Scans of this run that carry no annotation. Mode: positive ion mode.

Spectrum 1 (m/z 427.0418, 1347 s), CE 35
278.1211=192;
297.0826=36;
298.0099=25;
309.0522=20;
309.9500=22;
337.9951=21;
352.3192=27;
354.1234=25;
354.9019=25;
366.1989=48;
368.7680=21;
381.4486=22;
383.1440=49;
390.2485=35;
391.1711=66;
394.8752=47;
396.3495=36;
398.2533=30;
408.0161=50;
409.1778=54;
410.9641=999;
412.1305=204

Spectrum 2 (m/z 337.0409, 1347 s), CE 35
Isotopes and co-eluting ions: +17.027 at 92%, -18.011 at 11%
104.9918=110;
123.0440=716;
139.0951=24;
144.0883=71;
153.0414=30;
169.0349=66;
197.1051=47;
213.0914=96;
215.0229=161;
223.0765=25;
231.0185=77;
235.0768=72;
253.0643=793;
255.1377=32;
260.9024=96;
273.0139=59;
282.9761=54;
290.9914=28;
293.1028=22;
295.8760=26;
301.0825=136;
318.9934=330;
320.8955=999;
321.9552=89;
322.8800=33

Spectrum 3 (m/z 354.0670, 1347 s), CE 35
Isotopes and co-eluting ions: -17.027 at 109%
279.0012=41;
294.1251=36;
309.7419=32;
312.0229=23;
323.1278=39;
335.2272=39;
336.1647=39;
337.0679=72;
337.9584=999;
339.0222=215

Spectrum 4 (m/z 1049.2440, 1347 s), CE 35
396.8620=458;
414.0019=190;
430.4573=80;
504.4442=264;
505.9267=255;
529.6671=245;
577.9570=143;
647.2878=218;
740.5323=149;
855.5106=678;
936.4912=246;
1000.5425=126;
1031.1018=999

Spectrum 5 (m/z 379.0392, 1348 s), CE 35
310.0193=345;
311.0020=999

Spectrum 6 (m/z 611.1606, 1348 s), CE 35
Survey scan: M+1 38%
174.2210=23;
192.2444=21;
195.0955=143;
196.0418=60;
236.1111=68;
237.2044=36;
287.0966=426;
337.1593=27;
349.2559=22;
365.2921=80;
366.2800=119;
367.3401=28;
368.2770=53;
369.1792=75;
397.2488=484;
398.2302=996;
399.2970=151;
414.2649=22;
435.1357=33;
436.2733=78;
437.1841=131;
448.2120=395;
449.2159=999;
450.2778=173;
578.2601=326;
579.2702=80;
592.2214=27;
593.2690=69

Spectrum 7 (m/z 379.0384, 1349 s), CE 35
309.9965=349;
310.9801=999

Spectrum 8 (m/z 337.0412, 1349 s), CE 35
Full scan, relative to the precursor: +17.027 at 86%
123.0528=93;
213.0944=26;
215.0200=22;
253.0863=103;
301.1052=28;
319.2395=41;
320.9750=999;
321.9905=115;
323.0193=41

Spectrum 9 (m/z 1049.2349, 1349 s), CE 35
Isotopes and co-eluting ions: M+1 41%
383.2007=194;
426.1512=348;
431.2938=415;
432.3144=674;
453.9165=57;
533.2783=333;
541.5587=140;
556.1464=110;
576.3049=156;
577.9772=196;
593.4041=122;
594.2474=293;
616.5974=185;
656.8505=311;
705.3351=214;
708.6358=103;
740.2589=115;
767.5502=76;
885.3472=566;
886.2079=999;
902.1846=262;
922.8618=356;
932.7812=187;
943.3911=72;
958.8318=162;
1002.8782=107;
1007.7745=253;
1012.3362=152;
1031.1550=366;
1034.2074=46

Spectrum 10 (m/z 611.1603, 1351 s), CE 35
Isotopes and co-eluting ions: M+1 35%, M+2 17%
174.1050=24;
195.0516=133;
196.1133=56;
224.1933=28;
236.2616=55;
237.2114=38;
287.1184=389;
337.2086=21;
354.2012=21;
365.2108=57;
366.1305=131;
367.1611=26;
368.1436=54;
369.1338=109;
381.2806=22;
397.2642=411;
398.2103=970;
399.3246=149;
405.2993=22;
434.2120=22;
435.3881=44;
436.1877=55;
437.2014=130;
448.2385=409;
449.2171=999;
450.2588=121;
561.3159=22;
577.2808=21;
578.2525=269;
579.1935=51;
592.2750=25;
593.2775=31

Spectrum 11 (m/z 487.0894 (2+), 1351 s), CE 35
147.1389=45;
165.0664=22;
287.0938=999;
288.1468=34;
323.8789=44;
325.1115=20;
361.0781=52;
396.8766=55;
399.8881=25;
405.3270=36;
405.9775=187;
440.4005=23;
441.2156=46;
456.0164=49;
459.6917=22;
461.0423=28;
471.8972=122;
503.1006=22;
504.9997=32;
505.9888=23;
506.9623=107;
519.9380=58;
520.9619=179;
522.0681=32;
523.0276=97;
524.2206=62;
525.0999=173;
645.8671=26;
646.9932=71;
664.9183=23;
686.9713=50;
810.3713=34;
811.0203=157

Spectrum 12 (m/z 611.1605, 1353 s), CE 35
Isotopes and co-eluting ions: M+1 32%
174.1383=24;
195.0706=129;
196.1754=75;
236.1658=76;
237.2094=38;
287.1719=205;
365.1991=51;
366.2001=121;
367.1772=44;
368.2643=73;
369.3020=96;
397.3379=527;
398.2808=999;
399.3394=156;
414.3495=26;
435.3478=44;
436.2963=62;
437.2079=117;
448.2359=511;
449.2357=986;
450.3036=174;
578.2899=329;
579.3420=72;
592.4212=34;
593.3813=44

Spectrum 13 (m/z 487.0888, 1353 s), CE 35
147.1721=41;
165.1456=21;
287.0324=999;
288.1355=31;
324.0690=28;
361.0653=60;
381.1084=25;
397.0086=58;
400.0439=20;
405.9868=251;
425.9371=24;
441.0130=46;
455.8570=53;
459.7128=26;
460.8139=25;
470.9789=27;
471.8241=96;
473.0620=24

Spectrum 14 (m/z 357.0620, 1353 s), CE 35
325.0536=102;
339.0705=999;
340.9251=135

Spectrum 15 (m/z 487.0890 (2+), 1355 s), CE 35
147.2319=40;
165.1046=38;
287.0452=999;
288.1173=41;
323.9796=26;
360.9333=62;
397.0937=45;
400.1357=22;
405.8696=170;
425.8191=25;
441.0458=58;
455.8639=82;
459.8922=20;
460.9283=36;
471.7135=182;
472.7787=34;
504.8427=40;
506.0180=22;
507.0283=112;
520.0261=61;
521.0389=179;
522.0796=24;
522.9863=88;
523.9481=42;
524.9078=179;
645.9816=52;
646.8950=80;
664.9455=30;
686.8669=60;
811.0278=155

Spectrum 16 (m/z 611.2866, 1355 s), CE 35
174.2056=28;
192.1756=20;
195.1120=140;
196.1621=69;
236.1546=71;
237.2180=47;
287.2122=91;
365.2781=60;
366.2405=113;
367.2239=30;
368.2570=61;
369.2670=94;
397.2376=432;
398.2030=956;
399.2943=178;
435.4392=36;
436.2537=57;
437.2355=118;
438.3119=27;
448.2048=396;
449.2105=999;
450.2648=204;
578.3238=282;
579.3176=88;
592.1985=34;
593.2247=46

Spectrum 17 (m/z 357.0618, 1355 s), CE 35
324.9937=103;
339.0782=999;
341.0386=144

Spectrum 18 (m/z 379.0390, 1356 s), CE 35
310.1323=424;
311.0109=999

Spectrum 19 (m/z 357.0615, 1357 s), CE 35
325.0699=105;
339.0277=999;
340.9533=139

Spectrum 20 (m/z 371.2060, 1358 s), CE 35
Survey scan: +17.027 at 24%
128.9477=20;
151.1331=74;
193.2070=21;
209.1253=999;
325.0550=49;
342.7812=22;
353.0450=238;
355.0369=430;
355.9457=43;
362.2156=30

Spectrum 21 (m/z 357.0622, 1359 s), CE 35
325.0694=113;
339.0911=999;
340.9685=144

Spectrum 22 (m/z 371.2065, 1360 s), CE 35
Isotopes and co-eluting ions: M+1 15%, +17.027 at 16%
151.1655=137;
209.1530=999;
290.7931=31;
325.0500=113;
339.0886=58;
353.0374=394;
355.0214=739;
362.3654=43

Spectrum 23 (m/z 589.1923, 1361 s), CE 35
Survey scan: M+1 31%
175.1684=36;
229.1226=46;
241.1553=26;
251.1802=23;
279.2616=49;
291.2231=65;
295.1634=22;
311.1381=438;
315.1108=32;
321.1467=27;
323.2066=459;
325.1774=52;
333.1880=26;
335.1784=98;
341.1530=46;
347.2263=78;
353.0809=34;
365.2213=59;
377.1278=64;
383.2904=40;
399.0305=22;
401.1714=105;
417.0959=29;
419.1391=55;
422.0389=20;
435.1171=37;
505.1512=140;
523.1030=226;
541.0593=281;
559.1169=999;
571.0099=41

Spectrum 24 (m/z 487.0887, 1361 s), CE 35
147.1630=35;
165.1757=36;
287.0870=999;
288.1228=50;
309.1360=23;
324.0417=40;
333.1840=23;
361.0985=44;
381.2817=24;
396.9359=149;
397.7880=43;
400.1622=21;
405.9482=165;
406.8976=23;
426.1122=29;
455.8293=63;
457.0032=21;
459.7915=27;
460.9703=27;
471.2492=46;
471.9005=106;
473.0122=45

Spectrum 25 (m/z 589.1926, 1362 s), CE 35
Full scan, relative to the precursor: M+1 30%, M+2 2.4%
175.1420=32;
217.2255=21;
229.1709=40;
279.1915=39;
291.1949=62;
311.1410=363;
315.2584=26;
323.2057=441;
325.2503=55;
333.2424=28;
335.2567=114;
341.3023=32;
347.2272=75;
353.2171=36;
365.2239=48;
377.2578=64;
383.2980=30;
401.1923=107;
417.1632=66;
419.2969=74;
435.0111=29;
437.0955=20;
505.1198=113;
523.1518=217;
541.1732=233;
559.1414=999;
571.2179=34

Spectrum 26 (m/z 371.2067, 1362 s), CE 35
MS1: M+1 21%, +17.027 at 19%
151.1455=171;
165.1907=36;
193.1082=36;
209.0980=999;
290.7000=32;
308.1740=23;
311.1149=21;
325.2034=58;
330.0360=29;
338.9470=97;
343.1587=24;
353.0045=453;
355.0631=950;
356.0099=73;
356.9529=28;
359.3337=21

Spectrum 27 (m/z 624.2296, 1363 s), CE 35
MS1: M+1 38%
311.1108=174;
323.1959=126;
325.1197=29;
335.2292=22;
340.9624=38;
401.2366=31;
505.1850=36;
523.1857=158;
541.0618=214;
551.1524=20;
559.0226=859;
588.2521=73;
588.9848=999

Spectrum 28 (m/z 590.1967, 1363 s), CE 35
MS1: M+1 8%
175.1613=45;
229.2008=37;
236.1642=30;
279.2362=42;
291.1949=32;
303.2820=35;
311.1298=308;
312.2086=66;
322.2983=82;
323.1465=425;
324.1962=130;
325.2110=46;
335.1695=88;
341.0316=53;
347.1722=39;
348.2604=28;
353.1135=48;
365.0206=75;
377.1746=47;
381.9806=154;
401.1466=85;
402.3106=37;
417.1671=47;
419.2685=36;
424.0110=524;
505.1595=72;
523.0677=162;
524.2036=89;
541.0371=227;
541.9899=72;
559.0733=999;
560.1493=290;
571.2184=65;
572.2322=47;
575.0357=167;
576.1954=35

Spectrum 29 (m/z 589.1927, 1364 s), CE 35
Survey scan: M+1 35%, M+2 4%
175.1133=26;
229.2703=37;
251.2985=21;
279.1287=37;
291.2098=70;
303.2111=23;
311.1944=325;
315.1843=31;
323.2131=461;
325.2103=48;
333.2448=30;
335.1268=98;
341.1815=51;
347.1844=68;
353.1497=34;
359.1191=23;
365.2299=60;
377.2433=56;
383.2935=20;
399.1772=25;
401.2148=125;
417.1438=49;
419.1465=56;
434.9752=33;
487.2161=22;
505.0820=119;
523.0864=230;
541.1256=264;
559.1041=999

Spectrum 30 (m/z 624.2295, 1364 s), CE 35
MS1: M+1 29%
311.2402=167;
323.2258=155;
325.2342=26;
341.0468=46;
347.1906=20;
353.1816=27;
377.1811=25;
401.1059=23;
505.2845=48;
523.1536=190;
541.1187=239;
550.6339=21;
559.0699=999;
588.5035=340;
589.1370=825

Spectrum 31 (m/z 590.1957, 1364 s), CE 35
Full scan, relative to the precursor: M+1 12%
280.1219=55;
291.0309=73;
311.1574=384;
312.2300=73;
315.0118=36;
322.1035=75;
323.1206=413;
324.1031=106;
325.2219=38;
335.1782=54;
336.2251=36;
341.0610=52;
347.2103=92;
349.8558=39;
352.9246=94;
365.2993=40;
377.3499=54;
382.0617=130;
383.2238=57;
401.1966=92;
417.1295=53;
424.0305=385;
428.1760=38;
435.0746=40;
505.1490=87;
506.1720=41;
523.0936=141;
524.1769=108;
541.0268=192;
542.0987=91;
559.0474=999;
560.0747=394;
571.0972=73;
572.0320=53;
575.1448=202;
576.1512=40

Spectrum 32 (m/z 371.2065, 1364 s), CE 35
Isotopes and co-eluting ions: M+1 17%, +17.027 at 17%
151.1577=54;
191.0873=24;
209.1581=972;
267.0284=26;
290.0265=38;
296.2710=36;
311.2220=43;
325.0817=103;
326.9130=65;
329.3906=41;
339.0701=40;
340.1102=20;
342.9256=31;
353.0735=400;
355.0110=999;
356.0376=49;
361.9738=38

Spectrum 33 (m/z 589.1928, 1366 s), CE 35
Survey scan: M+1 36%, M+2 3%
175.1877=38;
199.1713=21;
217.1406=21;
229.1366=50;
251.2230=27;
279.1549=36;
291.0364=62;
295.1458=21;
311.1280=371;
315.2562=24;
323.1025=428;
325.2596=27;
333.2196=30;
335.1368=100;
340.9996=43;
347.1996=63;
353.1174=40;
365.1385=47;
377.1717=62;
379.1706=24;
383.2181=25;
401.1483=115;
417.1911=30;
419.1980=68;
435.1161=30;
505.0863=105;
523.1075=209;
541.2036=240;
559.0422=999;
571.3193=29

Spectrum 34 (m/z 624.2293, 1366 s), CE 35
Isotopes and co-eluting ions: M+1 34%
311.1928=170;
323.1999=121;
325.2171=33;
335.1967=24;
341.0672=51;
365.1516=24;
377.0406=24;
401.2426=42;
411.3527=38;
505.2087=26;
523.0677=177;
541.0502=208;
550.9318=25;
559.0594=870;
588.3174=126;
588.9323=999

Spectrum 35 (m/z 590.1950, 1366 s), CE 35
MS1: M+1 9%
280.2452=41;
291.1213=46;
311.2224=293;
312.2385=150;
322.0957=84;
323.1147=407;
324.1964=271;
325.2239=66;
335.1620=91;
336.1901=116;
337.0720=42;
341.2429=70;
347.2314=73;
348.0919=53;
353.0883=102;
365.3076=56;
366.2476=51;
382.0735=191;
401.1910=120;
402.2075=87;
406.0964=54;
419.2942=48;
424.0931=365;
428.0276=58;
505.1429=132;
506.2242=97;
523.2327=225;
524.2476=181;
541.0938=187;
542.1794=309;
558.9836=999;
560.1667=807;
571.2441=67;
572.2216=55;
575.0444=300;
576.0881=70

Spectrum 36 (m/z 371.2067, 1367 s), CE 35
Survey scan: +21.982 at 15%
193.2106=25;
209.1877=294;
290.9503=36;
311.0520=22;
325.0566=111;
327.1188=57;
337.8327=30;
338.8794=86;
343.0501=37;
352.9915=307;
354.9940=999;
356.0562=72;
362.1684=32

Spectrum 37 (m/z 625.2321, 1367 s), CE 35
195.0779=52;
311.1115=62;
312.0883=95;
323.2336=62;
324.1162=31;
336.2397=38;
340.8333=30;
380.6522=31;
381.2574=125;
395.2910=135;
397.2915=30;
411.2499=56;
413.2438=607;
415.3914=75;
435.0010=31;
436.2706=43;
448.3161=55;
450.1890=35;
462.1450=33;
478.5795=38;
506.1140=43;
523.1640=54;
524.0527=132;
541.0879=52;
542.2608=89;
544.1707=29;
551.2811=38;
559.1202=269;
560.0762=585;
587.9936=31;
589.0914=310;
590.0506=716;
593.3170=123;
607.2029=999;
608.2079=76;
616.2782=50

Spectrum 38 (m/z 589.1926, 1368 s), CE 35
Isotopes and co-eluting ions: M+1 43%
175.2147=31;
187.1515=28;
203.1831=29;
229.1248=40;
241.1121=26;
259.2276=28;
279.2023=42;
291.1147=63;
295.0013=41;
303.1491=33;
311.1364=406;
315.1793=27;
321.3142=44;
323.0565=516;
325.1662=31;
335.1995=120;
341.0001=63;
347.2278=104;
353.2204=39;
365.2015=65;
373.0987=30;
377.0867=28;
379.1957=37;
399.1375=54;
401.1819=92;
417.1243=47;
419.2075=77;
435.2390=28;
505.1119=172;
523.1044=258;
541.0908=273;
558.6733=293;
559.2741=999;
570.7469=32;
574.0997=28;
575.0893=99

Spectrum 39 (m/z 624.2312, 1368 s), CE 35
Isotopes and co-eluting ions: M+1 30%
311.1478=163;
323.2260=118;
335.1198=28;
341.1415=39;
377.1732=25;
401.2540=33;
411.2812=97;
413.3312=31;
435.2900=23;
448.2699=32;
478.0492=41;
505.1871=33;
523.1229=200;
541.0935=150;
551.0793=20;
558.3815=80;
559.0354=681;
588.8655=999;
591.1481=25;
605.4054=36;
606.2386=25;
607.2379=43

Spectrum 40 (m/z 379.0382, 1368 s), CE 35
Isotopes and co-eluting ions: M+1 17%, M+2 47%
310.0150=324;
310.9947=999

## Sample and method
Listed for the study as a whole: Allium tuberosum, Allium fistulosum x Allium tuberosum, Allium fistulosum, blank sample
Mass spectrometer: LTQ-FT (Thermo Fisher Scientific)
This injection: cultivar: Nissatonegi; tissue: leaf; organism: Allium fistulosum
Project: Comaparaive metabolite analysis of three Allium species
